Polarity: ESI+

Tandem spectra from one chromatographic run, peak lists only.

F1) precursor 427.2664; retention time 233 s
427.267	100
90.977	8
59.050	6
369.196	5
123.080	5
146.995	5
125.097	5
238.813	4
175.167	4
184.077	4
107.956	4
137.941	4
339.316	4
69.905	4
149.131	4

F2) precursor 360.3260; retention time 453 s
360.326	100
98.060	13
72.081	9
312.381	6
109.065	6
345.707	6
244.242	6
69.070	5
331.104	5
203.903	5
76.998	5
115.917	5
135.165	5
198.770	5
129.921	5
139.901	4
164.828	4
111.140	4
52.961	4
50.033	4
59.057	4

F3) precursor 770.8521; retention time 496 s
226.952	100
158.964	55
90.977	49
362.926	12
91.889	7
294.939	4
227.955	3
430.913	3
218.120	2
592.332	2
452.788	2
699.369	2
243.111	2
459.250	2
735.638	2
731.616	2
159.968	2
252.877	2
86.036	1
99.941	1
81.092	1
63.079	1
